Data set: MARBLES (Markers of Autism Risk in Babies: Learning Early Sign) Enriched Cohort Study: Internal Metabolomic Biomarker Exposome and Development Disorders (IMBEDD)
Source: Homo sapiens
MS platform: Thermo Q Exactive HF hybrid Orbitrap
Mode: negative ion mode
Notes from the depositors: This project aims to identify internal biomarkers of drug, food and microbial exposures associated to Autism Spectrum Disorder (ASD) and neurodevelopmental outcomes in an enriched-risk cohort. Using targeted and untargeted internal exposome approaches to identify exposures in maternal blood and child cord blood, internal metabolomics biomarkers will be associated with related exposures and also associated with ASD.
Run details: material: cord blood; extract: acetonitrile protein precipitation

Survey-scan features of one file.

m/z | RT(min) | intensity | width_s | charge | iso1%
340.889 | 0.83 | 1.1e5 | 5 | - | -
276.909 | 0.83 | 9.1e4 | 3 | - | -
386.873 | 0.83 | 3.1e5 | 9 | - | -
408.876 | 0.83 | 1.2e5 | 4 | - | -
550.900 | 0.83 | 1.1e5 | 2 | - | -
324.915 | 0.83 | 9.9e4 | 4 | - | -
408.934 | 0.83 | 7.8e4 | 5 | - | -
354.926 | 0.83 | 5.3e5 | 10 | - | -
422.913 | 0.83 | 3.0e5 | 10 | - | -
342.904 | 0.83 | 3.0e5 | 6 | - | -
258.943 | 0.83 | 2.7e5 | 6 | - | -
190.955 | 0.83 | 2.5e5 | 7 | - | -
246.982 | 0.83 | 9.9e4 | 5 | - | -
344.897 | 0.83 | 8.0e4 | 3 | - | -
305.931 | 0.83 | 6.1e4 | 3 | - | -
438.887 | 0.84 | 4.2e5 | 12 | - | -
181.010 | 0.84 | 3.6e5 | 8 | - | -
332.959 | 0.84 | 3.0e5 | 11 | - | -
316.928 | 0.84 | 2.5e5 | 7 | - | -
394.918 | 0.84 | 1.5e5 | 4 | - | -
382.957 | 0.84 | 1.4e5 | 9 | - | -
414.962 | 0.84 | 1.3e5 | 3 | - | -
416.905 | 0.84 | 1.2e5 | 11 | - | -
334.917 | 0.84 | 1.2e5 | 10 | - | -
622.807 | 0.84 | 1.0e5 | 2 | - | -
108.007 | 0.84 | 9.7e4 | 3 | - | -
574.841 | 0.84 | 9.3e4 | 2 | - | -
454.918 | 0.84 | 9.0e4 | 13 | - | -
89.019 | 0.84 | 6.5e4 | 2 | - | -
248.997 | 0.84 | 3.7e5 | 12 | - | -
386.931 | 0.84 | 2.7e5 | 15 | - | -
248.940 | 0.84 | 1.8e5 | 7 | - | -
384.972 | 0.84 | 1.6e5 | 13 | - | -
462.906 | 0.84 | 1.1e5 | 7 | - | -
358.878 | 0.84 | 1.0e5 | 3 | - | -
117.199 | 0.84 | 8.8e4 | 2 | - | -
428.858 | 0.84 | 7.7e4 | 2 | - | -
402.847 | 0.84 | 6.6e4 | 8 | - | -
207.051 | 0.84 | 5.7e4 | 2 | - | -
372.915 | 0.85 | 5.3e5 | 16 | - | -
